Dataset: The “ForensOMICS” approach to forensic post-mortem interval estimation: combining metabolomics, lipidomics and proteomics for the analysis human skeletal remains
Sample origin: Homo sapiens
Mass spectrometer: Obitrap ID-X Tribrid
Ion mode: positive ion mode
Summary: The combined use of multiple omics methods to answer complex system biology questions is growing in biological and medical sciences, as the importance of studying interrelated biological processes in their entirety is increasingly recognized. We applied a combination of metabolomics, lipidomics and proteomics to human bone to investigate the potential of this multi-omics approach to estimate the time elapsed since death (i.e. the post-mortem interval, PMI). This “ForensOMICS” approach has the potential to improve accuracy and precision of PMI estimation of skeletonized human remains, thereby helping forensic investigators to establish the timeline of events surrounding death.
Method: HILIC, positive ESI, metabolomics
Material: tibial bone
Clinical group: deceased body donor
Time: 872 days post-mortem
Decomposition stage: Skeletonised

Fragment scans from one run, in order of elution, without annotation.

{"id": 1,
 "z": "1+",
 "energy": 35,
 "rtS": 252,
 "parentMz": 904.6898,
 "mz": [95.8726,95.9258,105.9390,133.0854,222.2785,236.9612,261.0176,269.8087,287.0864,355.6868,432.4056,470.9462,528.0101,676.6143,738.0411],
 "height": [48,39,42,87,82,71,64,68,64,71,79,100,70,68,69]}

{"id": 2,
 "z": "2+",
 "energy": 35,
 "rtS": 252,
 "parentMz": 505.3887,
 "mz": [101.4844,105.3901,113.9003,117.0905,121.9838,126.7340,127.3968,130.1602,133.0853,136.2379,153.3459,173.4559,173.4645,177.1113,191.0576,192.7126,199.1241,199.6260,221.1380,324.3594,341.1320,362.2223,362.7218,512.3001,591.3611],
 "height": [11,12,11,17,12,11,15,12,100,14,15,23,28,71,15,16,18,18,26,19,18,32,22,19,24]}

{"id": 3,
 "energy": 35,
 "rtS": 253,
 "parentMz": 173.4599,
 "mz": [50.0109,51.4021,67.0777,67.1657,67.9377,79.7929,82.3901,86.1282,94.6239,156.2856,173.4636],
 "height": [25,25,24,24,29,25,25,24,26,24,100]}

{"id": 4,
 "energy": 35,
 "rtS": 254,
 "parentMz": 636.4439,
 "mz": [87.0435,89.0592,133.0853,145.1877,158.8398,177.1119,398.0571],
 "height": [53,100,92,33,31,35,29]}

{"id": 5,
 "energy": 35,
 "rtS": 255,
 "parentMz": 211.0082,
 "mz": [67.9403,158.8680,161.0088,211.0081],
 "height": [33,50,43,100]}

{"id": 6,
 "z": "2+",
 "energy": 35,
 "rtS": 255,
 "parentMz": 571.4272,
 "mz": [107.2880,111.1299,117.0906,133.0852,173.4609,177.1114,199.0646,221.1376,243.1503,316.5224,680.4109],
 "height": [5,6,6,52,100,23,9,17,11,9,12]}

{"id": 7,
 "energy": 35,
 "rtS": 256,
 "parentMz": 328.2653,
 "mz": [75.0257,78.8800,93.0360,98.9836,117.0725,167.8972,176.0135,201.0696,269.0575],
 "height": [46,22,84,100,36,22,25,23,28]}

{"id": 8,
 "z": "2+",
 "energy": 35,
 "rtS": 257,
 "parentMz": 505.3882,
 "mz": [116.1907,117.0906,119.8019,120.3605,121.6002,125.8334,131.6953,133.0853,173.4547,173.4644,177.1114,197.2075,221.1375,230.9835,266.6977,341.3430,344.3894,362.2216,362.7204,395.7900,591.3558,736.7531,745.9249,838.4910],
 "height": [10,11,11,10,12,11,12,100,56,69,74,13,21,15,17,15,14,39,21,17,32,18,19,18]}

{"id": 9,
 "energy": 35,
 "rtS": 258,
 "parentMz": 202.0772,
 "mz": [55.8539,59.0601,59.6141,60.0389,71.1279,71.5400,104.6863,146.8037,173.4603,202.0770],
 "height": [3,4,4,3,4,3,4,3,24,100]}

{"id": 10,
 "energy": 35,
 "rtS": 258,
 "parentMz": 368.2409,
 "mz": [101.0593,151.0174,368.2408],
 "height": [16,15,100]}

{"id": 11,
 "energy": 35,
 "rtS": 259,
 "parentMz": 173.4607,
 "mz": [58.0948,58.5792,61.7433,72.4348,90.4667,92.8553,97.1226,100.6140,132.4212,173.4633],
 "height": [43,32,35,37,40,33,33,35,42,100]}

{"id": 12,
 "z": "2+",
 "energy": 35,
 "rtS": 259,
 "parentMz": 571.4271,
 "mz": [109.8987,114.1105,117.0904,124.4716,133.0852,134.0884,138.9857,141.0329,153.0187,158.3960,173.4555,173.4653,174.2713,177.1115,178.1145,178.6711,212.9847,221.1381,240.6600,264.9689,270.1369,273.3984,405.1333,688.6802,905.6962],
 "height": [14,15,19,16,86,20,15,19,18,18,100,69,17,37,23,21,23,36,19,20,20,20,21,27,30]}

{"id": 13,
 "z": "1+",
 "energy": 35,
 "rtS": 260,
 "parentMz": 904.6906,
 "mz": [103.9761,107.0604,108.8637,122.0578,133.0852,138.9379,177.1110,184.1958,199.8341,308.3026,394.1374,502.3165,505.5786,716.4279,811.9683,888.6600],
 "height": [56,50,52,54,100,68,69,76,81,80,81,83,94,82,83,90]}

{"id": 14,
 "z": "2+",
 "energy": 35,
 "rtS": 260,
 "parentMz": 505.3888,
 "mz": [104.8901,117.0865,119.3564,127.7023,133.0852,142.9121,164.2315,164.2829,173.4569,173.4664,175.1448,177.1115,191.3122,197.5468,205.5732,218.4408,221.1376,226.8717,283.1752,289.2340,362.2210,408.9096,414.9467,573.0345,573.8480,635.3846,697.7297,934.8046],
 "height": [8,8,9,9,68,9,9,11,100,32,9,36,12,9,11,12,24,11,14,12,26,11,12,11,13,15,13,13]}

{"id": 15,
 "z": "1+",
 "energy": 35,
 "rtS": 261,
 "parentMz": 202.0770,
 "mz": [52.9860,120.1333,202.0769],
 "height": [3,3,100]}

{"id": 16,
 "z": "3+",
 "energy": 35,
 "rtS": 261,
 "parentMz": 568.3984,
 "mz": [170.7654,173.4539,173.4631,175.0943,177.1116,179.6717,221.1365,236.4872,249.9637,256.0415,281.0848,290.2749,337.1258,393.8747,507.3387,513.6494,551.4495,956.5236,976.3907,1125.3347,1521.6597,1608.2020],
 "height": [11,26,100,12,26,12,14,12,13,12,11,12,12,13,12,12,26,14,12,14,13,14]}

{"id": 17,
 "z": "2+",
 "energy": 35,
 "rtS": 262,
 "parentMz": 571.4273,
 "mz": [111.2345,119.1512,119.8754,122.3255,128.7754,133.0852,135.2229,136.4648,155.0569,173.4559,173.4645,173.5176,177.1111,205.1196,221.1375,265.5717,341.3423,364.6018,450.0316,591.3549,1038.9225],
 "height": [11,11,17,13,14,100,14,14,14,22,31,12,38,14,22,16,17,17,17,20,19]}

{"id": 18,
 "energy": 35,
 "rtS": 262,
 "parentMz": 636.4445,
 "mz": [77.9122,87.0435,89.0592,133.0853],
 "height": [21,41,100,64]}

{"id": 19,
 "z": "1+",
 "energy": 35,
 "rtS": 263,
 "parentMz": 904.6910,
 "mz": [110.9215,122.0338,133.0853,133.1138,172.9313,193.2053,344.8254,853.6769,890.7997],
 "height": [38,43,100,42,51,48,57,58,77]}

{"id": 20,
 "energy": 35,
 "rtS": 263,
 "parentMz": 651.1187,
 "mz": [86.0544,87.0439,89.0592,100.0620,133.0852,172.8167,186.1093,192.9271,241.0642,245.1295,381.2315,392.2541,467.0536,467.4977,485.5008,550.2877],
 "height": [37,68,81,39,100,35,42,34,39,43,37,40,35,37,38,42]}

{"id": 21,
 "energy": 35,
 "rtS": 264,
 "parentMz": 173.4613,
 "mz": [50.7983,54.0560,60.8780,67.6245,74.6309,77.0795,81.6718,86.7472,124.0738,137.2777,173.4579],
 "height": [25,22,22,22,20,20,23,23,25,21,100]}

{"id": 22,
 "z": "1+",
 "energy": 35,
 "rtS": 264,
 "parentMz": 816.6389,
 "mz": [87.1104,88.1059,89.0592,97.8844,98.0945,122.9753,133.0853,311.1896,393.1868,433.6547,530.0992,712.4418,800.6133],
 "height": [35,33,100,33,37,47,67,65,62,75,67,82,86]}

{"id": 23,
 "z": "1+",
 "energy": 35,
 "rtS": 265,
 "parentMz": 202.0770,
 "mz": [173.0495,194.1106,202.0770],
 "height": [3,3,100]}

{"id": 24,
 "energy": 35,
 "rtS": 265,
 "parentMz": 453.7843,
 "mz": [80.1016,89.0592,122.0338,229.1910,291.8037,391.9593,395.3636,438.0167],
 "height": [74,69,73,82,86,74,100,84]}

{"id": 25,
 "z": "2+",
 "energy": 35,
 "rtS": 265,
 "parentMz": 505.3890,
 "mz": [109.6031,117.1730,119.3790,121.9139,121.9713,129.5003,132.6527,133.0853,137.3539,141.0161,173.4623,177.1115,178.1152,221.1376,223.1507,225.9468,259.7852,278.0936,349.7005,362.2198,564.3549,635.3845,683.4376,695.5676,716.7374],
 "height": [11,13,12,13,13,13,14,100,12,15,67,56,14,49,17,16,17,20,20,27,24,20,18,18,20]}

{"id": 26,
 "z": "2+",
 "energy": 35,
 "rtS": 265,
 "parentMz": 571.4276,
 "mz": [133.0851,138.6690,139.8147,143.9725,170.3537,173.4592,177.1116,185.8543,185.9780,198.4187,221.1373,228.9875,291.3177,340.1678,415.4725,428.7613,549.7541,613.3908],
 "height": [100,21,16,14,20,66,56,17,20,19,42,18,23,21,26,27,24,24]}

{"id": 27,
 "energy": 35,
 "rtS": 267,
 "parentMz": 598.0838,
 "mz": [87.0437,88.1031,89.0591,119.0527,133.0854,133.1658,138.8531,144.8527,173.1797,177.1115,184.0183,199.7823,212.0960,590.4803],
 "height": [53,36,100,39,96,32,35,35,39,45,37,37,33,44]}

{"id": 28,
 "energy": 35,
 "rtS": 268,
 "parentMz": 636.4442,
 "mz": [82.0750,87.0435,89.0592,133.0852,162.0658,177.1116,234.9555,245.8595,283.0074,314.1062],
 "height": [26,49,100,63,29,36,30,31,28,28]}

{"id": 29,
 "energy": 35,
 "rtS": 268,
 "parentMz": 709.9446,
 "mz": [89.0599,101.1299,133.0861,194.8340,337.0836,460.8357,461.1714,496.2687,505.7293,550.5990,552.3333,588.7252,664.4576],
 "height": [100,17,71,16,18,18,15,18,15,18,20,16,23]}

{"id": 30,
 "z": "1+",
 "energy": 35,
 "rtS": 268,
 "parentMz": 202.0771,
 "mz": [62.0597,105.1374,202.0769],
 "height": [3,3,100]}

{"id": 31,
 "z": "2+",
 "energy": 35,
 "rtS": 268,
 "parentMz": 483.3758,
 "mz": [117.8451,120.2757,124.9591,128.9640,130.0435,132.0231,132.5303,133.0852,145.5261,153.9610,165.8205,173.4552,173.4648,180.9861,195.9664,199.0997,201.1931,208.1681,221.3580,226.6961,228.8072,264.7532,282.1729,283.4772,340.2080],
 "height": [9,11,9,9,12,12,10,23,12,10,10,100,97,13,12,16,14,14,12,12,12,13,12,14,14]}

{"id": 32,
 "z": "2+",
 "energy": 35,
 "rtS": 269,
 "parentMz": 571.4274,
 "mz": [111.6752,114.4523,117.0908,120.2763,122.1068,123.3580,126.3130,130.6238,131.6592,133.0852,136.8876,151.0927,173.4618,177.1113,189.9436,221.1377,235.1030,298.3478,301.1865,309.0229,313.6786,412.6745,518.0760,557.4911,697.3385,792.5110,949.7157],
 "height": [9,11,15,13,12,12,11,12,11,100,12,15,72,32,16,27,18,16,17,16,16,17,18,19,19,23,20]}

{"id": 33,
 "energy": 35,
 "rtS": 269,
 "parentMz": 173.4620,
 "mz": [53.2949,63.4762,63.5768,66.1089,66.4327,68.4245,68.5626,72.9708,75.9656,76.0233,94.5931,100.7642,121.7723,173.4618],
 "height": [24,22,22,19,17,18,22,19,20,22,25,31,21,100]}

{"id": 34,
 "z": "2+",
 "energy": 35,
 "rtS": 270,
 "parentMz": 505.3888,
 "mz": [102.0669,102.4143,103.5527,112.6216,122.8505,131.4336,131.7483,133.0853,135.5543,140.7852,141.9686,156.3744,169.3938,170.0596,173.4531,173.4627,177.1114,204.5401,221.1374,242.5818,362.2207,362.7233,459.2773,547.3317,591.3581,608.3832,635.3845,790.6837],
 "height": [12,11,8,8,9,13,10,82,11,12,11,12,12,12,26,100,70,14,30,12,46,30,16,36,15,14,20,14]}

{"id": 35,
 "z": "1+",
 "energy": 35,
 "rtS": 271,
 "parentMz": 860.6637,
 "mz": [100.8801,132.9449,134.8446,201.8540,281.8138,386.9504,408.4637,541.2823,627.7892],
 "height": [50,64,62,80,94,88,95,100,98]}

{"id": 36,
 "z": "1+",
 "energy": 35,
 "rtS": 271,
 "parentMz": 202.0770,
 "mz": [139.1224,168.0164,202.0769],
 "height": [3,3,100]}

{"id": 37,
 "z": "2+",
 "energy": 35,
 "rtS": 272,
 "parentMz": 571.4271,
 "mz": [108.6602,116.7879,117.0907,117.6039,119.7348,121.2171,125.9564,133.0854,134.0885,135.8877,173.4541,173.4634,177.1115,199.6263,204.0344,208.5076,221.1379,221.6392,228.3557,235.1217,240.1137,333.7886,393.0978,448.7155,762.7568,795.1898],
 "height": [11,11,9,9,12,10,9,82,16,13,38,100,38,13,13,13,20,19,15,14,14,15,15,17,17,18]}

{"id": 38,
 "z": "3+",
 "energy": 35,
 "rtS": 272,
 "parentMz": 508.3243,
 "mz": [133.0853,134.8338,143.4165,158.0892,173.4548,173.4643,177.1115,220.5994,221.1375,223.1696,309.0247,491.4291,547.4236,551.1868,1208.5841],
 "height": [48,8,8,9,71,100,11,10,25,12,14,37,13,14,14]}

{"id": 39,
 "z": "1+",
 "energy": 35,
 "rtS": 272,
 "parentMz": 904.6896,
 "mz": [97.9313,103.9571,105.9594,121.9233,122.0747,133.0854,211.8676,219.2310,239.7257,251.7431,451.3153,550.3983,554.8014,589.9729,888.6622],
 "height": [41,51,44,57,62,79,76,96,85,81,81,90,85,100,99]}

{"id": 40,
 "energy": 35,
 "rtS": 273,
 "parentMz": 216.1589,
 "mz": [55.9951,140.1064,158.1170,205.1990],
 "height": [31,53,100,37]}

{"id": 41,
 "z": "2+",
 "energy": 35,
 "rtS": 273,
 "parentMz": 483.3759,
 "mz": [104.1062,128.4377,133.0853,141.7186,145.7576,149.6248,155.1689,157.0848,171.7599,173.4559,173.4656,177.1114,182.9409,198.1359,283.1737,292.0531,315.1273,546.2000,873.2644],
 "height": [15,14,51,18,14,13,15,13,16,100,55,25,16,15,20,16,16,20,18]}

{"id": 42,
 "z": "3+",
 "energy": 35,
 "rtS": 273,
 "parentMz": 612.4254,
 "mz": [147.3209,147.3376,147.3458,147.3550,147.3640,147.3728,147.3811,173.4626,174.3739,177.1116,227.4378,245.2222,251.6634,482.8644,568.2993,595.4764,821.8799,991.5654,1182.3036,1563.0570,1832.9139],
 "height": [28,49,57,88,64,55,29,57,34,55,41,36,37,38,41,100,40,43,41,43,45]}

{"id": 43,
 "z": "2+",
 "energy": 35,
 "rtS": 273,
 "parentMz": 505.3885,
 "mz": [109.4986,133.0853,154.6403,161.3735,171.1736,173.4564,173.4659,177.1112,181.7923,201.9631,221.1380,243.1504,362.2222,705.3018,734.3203,905.4957,951.7236],
 "height": [7,73,10,10,10,100,47,30,10,10,15,14,19,15,11,14,14]}

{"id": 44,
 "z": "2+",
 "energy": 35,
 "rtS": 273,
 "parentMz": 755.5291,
 "mz": [133.0853,135.2499,143.9651,168.8967,173.4604,173.9176,177.1116,210.9710,324.3341,677.9655,1215.4497],
 "height": [29,5,5,6,100,7,13,7,8,7,9]}

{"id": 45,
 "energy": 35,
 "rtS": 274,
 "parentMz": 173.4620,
 "mz": [50.6922,51.3563,59.5398,61.0093,68.3082,70.2441,72.4219,73.5584,83.2104,96.1006,109.4401,156.3879,169.0993,173.4595],
 "height": [17,21,16,16,16,16,19,16,15,17,16,19,16,100]}

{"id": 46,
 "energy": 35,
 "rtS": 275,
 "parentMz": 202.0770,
 "mz": [70.9773,88.9850,95.8949,158.8474,171.8557,202.0768],
 "height": [3,3,3,3,3,100]}

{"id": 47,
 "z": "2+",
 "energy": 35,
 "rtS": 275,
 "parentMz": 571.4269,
 "mz": [109.2234,111.8775,124.9756,129.2439,129.4864,131.9662,133.0853,135.9487,144.1276,147.0469,173.4557,173.4651,177.1115,194.7095,221.1383,244.2122,282.2807,327.1614,411.0415,461.4109,563.4147,627.6231,680.4135,689.8417,703.0900],
 "height": [10,13,12,11,13,12,90,14,12,13,100,75,63,17,17,16,18,16,18,17,27,18,20,17,19]}

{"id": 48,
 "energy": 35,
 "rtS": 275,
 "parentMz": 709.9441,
 "mz": [87.0441,89.0599,91.9495,133.0863,168.1075,177.1122,199.1253,221.1389,302.3274,496.2690,520.9639,664.4601],
 "height": [29,100,14,83,14,29,17,14,14,15,15,32]}

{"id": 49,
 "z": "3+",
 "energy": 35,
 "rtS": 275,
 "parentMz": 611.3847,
 "mz": [173.4554,173.4649,177.1113,249.1712,286.6579,355.2125,359.7761,474.7035,510.2275,525.9243,566.5676,567.5157,576.2007,599.5845,1145.9143,1182.9161,1234.0795,1467.9192],
 "height": [100,83,23,21,17,19,19,20,19,18,20,19,18,22,20,22,23,24]}

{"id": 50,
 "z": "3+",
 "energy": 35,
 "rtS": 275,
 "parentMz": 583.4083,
 "mz": [146.3295,146.3727,147.3421,147.3508,147.3600,147.3686,147.3779,147.3859,160.5775,173.4565,173.4633,180.1184,210.3853,214.7746,282.0910,283.2811,511.5300,538.5422,1060.7980,1263.8280,1475.4127],
 "height": [43,46,56,62,100,43,61,56,49,69,75,49,45,55,60,83,50,74,60,69,64]}

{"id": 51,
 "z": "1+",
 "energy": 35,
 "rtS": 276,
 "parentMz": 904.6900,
 "mz": [103.9601,130.8942,133.0854,140.8608,160.8818,162.0850,195.0093,315.3276,322.9794,333.9927,376.4042,521.6750,580.9046,680.6647,825.4651],
 "height": [39,53,100,51,55,60,74,80,71,68,72,92,80,81,74]}
